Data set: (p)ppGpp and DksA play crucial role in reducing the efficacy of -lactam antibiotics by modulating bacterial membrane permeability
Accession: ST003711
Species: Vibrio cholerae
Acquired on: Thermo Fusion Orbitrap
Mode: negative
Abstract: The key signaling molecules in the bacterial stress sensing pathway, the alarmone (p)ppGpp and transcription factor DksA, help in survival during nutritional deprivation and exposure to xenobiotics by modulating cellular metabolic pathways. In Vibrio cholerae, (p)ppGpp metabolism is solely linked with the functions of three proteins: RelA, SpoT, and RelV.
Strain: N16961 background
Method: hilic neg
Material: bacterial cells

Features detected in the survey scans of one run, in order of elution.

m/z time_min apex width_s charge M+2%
328.7492 0.67 5.8e3 30 - -
188.9717 0.70 5.3e3 14 - -
85.9994 0.70 5.1e3 11 - -
773.3000 0.73 6.4e3 9 - -
676.4047 0.73 6.0e3 11 - -
169.8769 0.73 5.9e3 9 - -
78.9187 0.73 5.2e3 27 - -
678.4312 0.76 6.0e3 14 - -
408.8753 0.79 6.9e3 46 - -
118.9267 0.79 5.5e3 11 - -
117.9285 0.82 2.5e4 11 - -
118.9181 0.82 1.5e4 11 - -
194.9058 0.82 1.5e4 9 - -
100.9334 0.82 8.5e3 12 - -
177.9030 0.82 7.7e3 14 - -
257.8193 0.85 3.9e4 7 - -
255.8222 0.85 3.7e4 7 - -
115.9205 0.85 1.8e4 14 - -
114.9339 0.85 1.4e4 11 - -
259.8164 0.85 1.2e4 7 - -
489.2777 0.88 3.9e4 7 - -
381.2467 0.88 3.2e4 5 - -
349.1090 0.88 2.8e4 7 - -
758.4988 0.88 2.5e4 5 - -
349.2417 0.88 2.4e4 7 - -
713.5130 0.88 1.4e4 5 - -
784.5135 0.88 1.4e4 5 - -
583.2601 0.88 6.3e3 7 - -
409.1457 0.91 4.8e4 7 - -
367.2311 0.91 4.4e4 7 - -
631.4347 0.91 4.2e4 5 - -
266.1479 0.91 4.1e4 7 - -
363.1250 0.91 3.7e4 7 - -
425.2581 0.91 3.4e4 7 - -
756.4825 0.91 9.9e3 7 - -
337.1846 0.94 5.4e4 7 - -
323.1690 0.94 3.4e4 7 - -
730.5030 0.94 3.4e4 7 1 -
441.2527 0.94 3.3e4 7 - -
756.5193 0.94 1.6e4 7 - -
819.4125 0.97 4.5e4 7 - -
307.1589 0.97 3.9e4 7 - -
731.4869 0.97 3.6e4 7 - -
284.1742 0.97 1.2e4 7 - -
250.1450 1.00 5.6e4 7 - -
761.4978 1.00 3.2e4 5 - -
588.4384 1.03 5.2e4 7 - -
132.9000 1.03 4.9e4 5 - -
297.0475 1.03 3.4e4 11 - -
329.1658 1.06 4.8e4 7 - -
337.2363 1.06 4.6e4 7 - -
321.2048 1.06 3.3e4 7 - -
467.2439 1.06 2.3e4 23 - -
315.2543 1.06 1.9e4 9 - -
253.1704 1.09 4.8e4 7 - -
313.2388 1.09 4.7e4 11 - -
273.2075 1.09 4.4e4 7 - -
329.1472 1.09 3.7e4 7 - -
355.1813 1.09 3.5e4 7 - -
627.5212 1.09 3.4e4 9 - -
617.2247 1.09 2.0e4 11 - -
277.1449 1.09 1.7e4 12 - -
114.9339 1.09 1.6e4 21 - -
515.2650 1.12 4.9e4 5 - -
575.2865 1.12 4.0e4 7 - -
435.7353 1.12 4.0e4 5 - -
166.0509 1.12 3.1e4 20 - -
185.1547 1.12 3.0e4 5 - -
529.2445 1.12 2.6e4 7 - -
224.0280 1.12 2.0e4 12 - -
192.0666 1.15 3.9e4 5 - -
395.2425 1.15 3.8e4 14 - -
395.3167 1.15 2.6e4 7 - -
565.2200 1.15 2.1e4 9 - -
110.9578 1.17 3.2e4 5 - -
126.0171 1.17 2.3e4 9 - -
531.2599 1.17 2.0e4 7 - -
163.0400 1.17 1.9e4 7 - -
169.0869 1.17 1.7e4 9 - -
209.1547 1.20 5.2e4 7 - -
445.1870 1.20 4.8e4 7 - -
135.8946 1.20 4.5e4 9 - -
567.2354 1.20 3.0e4 7 - -
155.0713 1.20 1.9e4 11 - -
137.8917 1.20 1.6e4 7 - -
155.1076 1.20 1.3e4 11 - -
299.1614 1.20 1.3e4 7 - -
234.0773 1.20 1.3e4 7 - -
150.0018 1.20 1.1e4 43 - -
545.2394 1.20 9.6e3 7 - -
187.1339 1.23 4.4e4 9 - -
505.2083 1.23 4.4e4 9 - -
118.9306 1.23 4.4e4 12 - -
146.0246 1.23 3.8e4 11 - -
115.0035 1.23 3.5e4 9 - -
870.5336 1.23 2.8e4 5 - -
137.9177 1.23 2.6e4 7 - -
369.2203 1.23 2.4e4 7 - -
317.1608 1.23 2.0e4 9 - -
113.0606 1.23 1.7e4 11 - -
185.0819 1.23 1.3e4 14 - -
242.9854 1.23 1.2e4 64 - -
99.0450 1.23 1.1e4 28 - -
141.0920 1.23 8.7e3 43 - -
85.0293 1.23 8.5e3 23 - -
326.1877 1.23 6.6e3 9 - -
453.2268 1.26 2.1e4 9 - -
702.5085 1.26 2.0e4 7 - -
199.1340 1.26 1.9e4 9 - -
129.0192 1.26 1.5e4 12 - -
758.4975 1.26 1.3e4 7 - -
136.0403 1.26 1.3e4 14 - -
363.2026 1.26 1.2e4 7 - -
71.0136 1.26 1.1e4 28 - -
167.8775 1.26 9.9e3 27 - -
331.1303 1.26 7.1e3 7 - -
169.8768 1.26 6.6e3 23 - -
784.4541 1.29 5.6e4 7 1 -
786.4705 1.29 5.4e4 12 - -
812.4855 1.29 4.4e4 5 - -
700.4925 1.29 3.5e4 7 - -
744.4826 1.29 3.3e4 7 - -
762.4255 1.29 2.9e4 9 - -
177.0556 1.29 2.8e4 5 - -
760.4098 1.29 2.8e4 9 - -
772.4543 1.29 2.3e4 7 - -
185.1183 1.29 2.2e4 9 - -
257.1760 1.29 2.1e4 7 - -
227.1290 1.29 1.2e4 11 - -
173.1183 1.29 1.1e4 11 - -
198.0408 1.29 1.0e4 12 - -
243.1239 1.29 1.0e4 7 - -
159.0652 1.29 6.7e3 11 - -
662.4669 1.32 5.6e4 5 - -
730.5034 1.32 4.2e4 7 1 -
676.4567 1.32 3.9e4 7 1 -
436.2415 1.32 3.7e4 7 - -
634.4465 1.32 3.7e4 7 - -
145.0869 1.32 3.2e4 5 - -
449.2494 1.32 2.2e4 7 - -
159.1026 1.32 2.1e4 9 - -
674.4771 1.32 2.0e4 7 - -
718.4661 1.32 2.0e4 7 - -
313.1294 1.32 1.9e4 7 - -
840.4802 1.32 1.4e4 7 - -
127.0763 1.32 1.0e4 18 - -
257.1396 1.32 1.0e4 9 - -
285.1458 1.32 9.1e3 9 - -
201.1132 1.32 8.8e3 9 - -
150.0559 1.32 8.3e3 11 - -
112.0402 1.32 6.4e3 30 - -
409.2364 1.35 5.7e4 9 1 -
342.2400 1.35 4.7e4 5 - -
172.0073 1.35 4.6e4 5 - -
126.0018 1.35 4.4e4 5 - -
238.0722 1.35 4.0e4 7 - -
145.0505 1.35 3.9e4 7 - -
536.2400 1.35 3.7e4 7 - -
364.2707 1.35 3.5e4 5 - -
343.1400 1.35 3.3e4 7 - -
466.2578 1.35 3.1e4 7 - -
227.0133 1.35 2.9e4 5 - -
407.2208 1.35 2.6e4 7 - -
206.0823 1.35 2.6e4 5 - -
313.1196 1.35 2.4e4 7 - -
435.2522 1.35 2.3e4 9 - -
122.0327 1.35 1.8e4 11 - -
349.1063 1.35 1.8e4 5 - -
199.0976 1.35 1.6e4 11 - -
259.1553 1.35 1.4e4 12 - -
371.1207 1.35 1.2e4 9 - -
171.0661 1.35 1.1e4 11 - -
317.1268 1.35 9.8e3 9 - -
873.4896 1.35 9.0e3 7 - -
201.0769 1.35 8.2e3 11 - -
259.1189 1.35 8.0e3 9 - -
143.0349 1.35 7.8e3 28 - -
74.0245 1.35 7.7e3 30 - -
173.0819 1.35 7.1e3 21 - -
124.0402 1.35 5.1e3 28 - -
167.0713 1.35 5.0e3 20 - -
158.0610 1.38 5.4e4 9 1 -
526.2110 1.38 4.8e4 7 - -
552.2268 1.38 3.5e4 9 - -
224.1657 1.38 3.2e4 9 - -
524.1956 1.38 3.0e4 7 - -
440.2425 1.38 2.9e4 7 - -
172.0978 1.38 2.7e4 7 - -
83.0500 1.38 2.7e4 9 - -
562.2553 1.38 2.6e4 7 - -
157.0505 1.38 2.1e4 11 - -
161.0818 1.38 2.0e4 7 - -
261.1345 1.38 1.7e4 9 - -
526.1930 1.38 1.3e4 7 - -
158.0457 1.38 9.3e3 7 - -
145.0141 1.38 8.0e3 7 - -
232.9755 1.41 3.4e4 20 - -
314.2088 1.41 3.1e4 9 - -
187.0248 1.41 2.8e4 11 - -
614.2732 1.41 2.6e4 7 - -
